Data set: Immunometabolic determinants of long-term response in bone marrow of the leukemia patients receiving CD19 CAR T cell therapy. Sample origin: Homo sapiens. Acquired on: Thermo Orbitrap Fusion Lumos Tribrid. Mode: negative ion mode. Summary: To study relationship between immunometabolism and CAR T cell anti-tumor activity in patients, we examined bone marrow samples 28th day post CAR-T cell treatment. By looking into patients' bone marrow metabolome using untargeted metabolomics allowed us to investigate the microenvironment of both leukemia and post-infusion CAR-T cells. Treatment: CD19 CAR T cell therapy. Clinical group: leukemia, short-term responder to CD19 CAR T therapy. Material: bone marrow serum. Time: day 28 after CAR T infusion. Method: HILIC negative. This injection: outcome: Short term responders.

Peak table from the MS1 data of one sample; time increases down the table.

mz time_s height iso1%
233.1548 56 7.9e5 -
306.9919 56 6.9e5 -
91.0220 56 6.6e5 -
445.3693 56 5.8e5 32
477.2685 56 5.7e5 -
555.3004 56 4.7e5 -
395.1534 56 3.9e5 -
257.9691 56 3.4e5 -
359.2231 56 2.9e5 -
179.0379 56 2.6e5 -
253.9564 56 2.1e5 -
352.2134 56 2.0e5 -
277.1447 56 1.8e5 -
288.0025 56 1.2e5 -
265.0750 56 1.0e5 -
395.1899 56 1.3e6 -
493.2998 56 9.2e5 33
495.2791 56 8.7e5 -
405.3742 56 7.9e5 -
355.0892 56 7.1e5 -
429.1955 56 6.4e5 -
409.4057 56 4.6e5 -
407.3897 56 4.5e5 -
251.0597 56 4.3e5 -
289.9924 56 2.7e5 -
201.9576 56 2.6e5 -
112.9892 56 1.9e5 -
393.1727 56 1.8e5 -
95.0252 56 1.1e5 -
211.1339 57 3.4e5 -
183.0119 57 3.2e5 -
375.3270 57 1.0e6 -
447.3847 57 5.4e5 -
307.0287 57 4.6e5 -
535.3103 58 1.2e6 -
400.3072 58 1.1e6 -
349.2751 58 1.1e6 -
451.4162 58 6.7e5 -
395.2749 58 5.9e5 -
323.1687 58 2.5e5 -
195.0447 58 2.0e5 -
70.3120 58 1.2e6 -
353.3063 58 1.2e6 -
339.2904 58 1.0e6 -
405.3377 58 9.0e5 -
293.2489 58 7.2e5 -
381.1743 58 7.1e5 -
375.1848 58 6.6e5 -
313.2751 58 6.5e5 -
381.3375 58 6.4e5 -
251.0131 58 4.9e5 -
607.4956 59 1.3e6 -
465.3956 59 1.0e6 -
393.3376 59 1.0e6 -
325.2753 59 1.0e6 -
244.9761 59 6.3e5 -
563.5039 59 5.6e5 -
372.2759 59 5.3e5 -
252.0024 59 4.8e5 -
114.9341 59 4.5e5 -
383.1899 59 3.5e5 -
467.4113 59 3.2e5 -
118.9269 59 2.8e5 -
202.0900 59 2.4e5 -
481.4264 60 1.3e6 -
241.2174 60 1.3e6 -
375.2179 60 1.2e6 -
227.9973 60 1.2e6 -
291.2000 60 1.0e6 -
224.9710 60 4.6e5 -
231.0334 60 3.1e5 -
225.1861 60 1.3e6 -
188.0023 60 1.1e6 -
233.0125 60 8.9e5 -
359.0809 60 3.5e5 -
159.9427 60 2.4e5 -
571.4374 61 1.3e6 48
277.1830 61 1.2e6 -
469.3899 61 1.1e6 -
481.3902 61 7.1e5 -
497.3854 61 6.7e5 -
156.9447 61 5.1e5 -
182.9886 61 4.4e5 -
261.0077 61 3.0e5 -
471.3483 61 1.2e6 -
459.3486 61 1.1e6 -
343.2282 61 6.2e5 -
455.3746 61 5.1e5 -
158.0613 61 4.2e5 -
171.1393 61 4.2e5 -
197.0819 61 2.0e5 -
425.3280 62 1.3e6 -
395.3169 62 1.3e6 -
407.3170 62 1.2e6 -
405.3016 62 1.2e6 -
411.3120 62 1.1e6 -
195.1391 62 1.1e6 -
569.4786 62 1.0e6 -
213.1132 62 9.5e5 -
94.0298 62 7.6e5 -
477.3588 62 6.4e5 -
469.3536 62 6.1e5 -
317.2123 62 6.0e5 -
413.3276 62 5.7e5 -
169.1235 62 4.8e5 -
191.0197 62 2.6e5 -
206.9968 62 1.1e6 -
363.2541 62 1.0e6 -
135.0452 62 8.9e5 -
487.3435 62 8.4e5 -
423.3122 62 8.3e5 -
609.4743 62 7.8e5 -
455.3384 62 7.1e5 -
505.3540 62 6.9e5 -
563.4321 62 6.9e5 -
607.4588 62 6.2e5 -
553.4114 62 5.0e5 -
531.3695 62 4.6e5 -
260.0078 62 4.4e5 -
477.3225 62 4.3e5 -
369.3012 62 3.6e5 -
175.9825 62 3.6e5 -
367.2857 62 3.5e5 -
399.3273 62 3.4e5 -
235.1215 62 3.3e5 -
114.9493 62 2.9e5 -
309.2073 63 1.1e6 -
453.3227 63 1.0e6 -
163.0765 63 8.9e5 -
277.1446 63 8.8e5 -
321.2437 63 8.6e5 -
241.1810 63 8.4e5 -
215.1652 63 7.4e5 -
220.1468 63 7.1e5 -
213.1496 63 6.2e5 -
267.1966 63 6.0e5 -
267.1146 63 4.2e5 -
239.1289 63 3.9e5 -
211.1339 63 3.7e5 -
126.9050 63 3.7e5 -
209.1547 63 3.3e5 -
257.2123 63 3.0e5 -
335.2229 63 2.5e5 -
291.9888 63 2.3e5 -
790.5606 64 1.5e5 -
233.1659 64 2.0e5 -
178.8804 65 7.4e5 -
146.9083 65 4.0e5 -
180.8786 65 3.3e5 -
155.9065 65 2.8e5 -
148.9066 65 1.6e5 -
286.9562 65 1.4e5 -
761.5820 65 1.2e6 42
759.5669 65 9.4e5 40
199.8812 65 8.6e5 -
158.9010 65 6.3e5 -
159.8967 65 2.4e5 -
176.8749 65 1.5e5 -
747.5675 65 1.4e5 -
89.0261 65 1.4e5 -
90.0277 65 1.3e5 -
288.0025 65 9.3e4 -
200.9194 65 9.1e4 -
733.5512 66 5.1e5 48
89.0268 66 1.0e5 -
151.0708 66 9.0e4 -
241.9766 67 9.5e4 -
310.2109 67 7.2e4 -
142.9442 69 1.3e5 -
188.1373 69 7.9e4 -
341.9661 69 4.5e5 -
154.0986 69 2.5e5 -
232.1190 69 2.1e5 -
259.9993 69 1.4e5 -
271.9630 69 1.1e5 -
146.0823 69 9.2e4 -
508.3411 70 7.9e5 28
132.9234 70 5.9e5 -
298.0150 70 3.5e5 -
626.3475 70 3.5e5 41
101.9337 70 2.7e5 -
98.9392 70 1.5e5 -
136.8917 70 1.5e5 -
628.3620 70 1.4e5 -
95.0251 70 1.3e5 -
161.0455 70 1.3e5 -
591.3913 70 1.3e5 -
605.4068 70 1.0e5 -
552.3100 70 9.6e4 -
530.3256 70 7.9e4 -
133.9236 70 7.6e4 -
115.9207 70 1.1e6 -
602.3473 70 7.6e5 35
134.8946 70 5.0e5 -
480.3099 70 4.9e5 26
506.3254 70 4.5e5 29
504.3100 70 4.3e5 26
604.3624 70 3.3e5 32
217.0423 70 2.4e5 -
131.9443 70 2.0e5 -
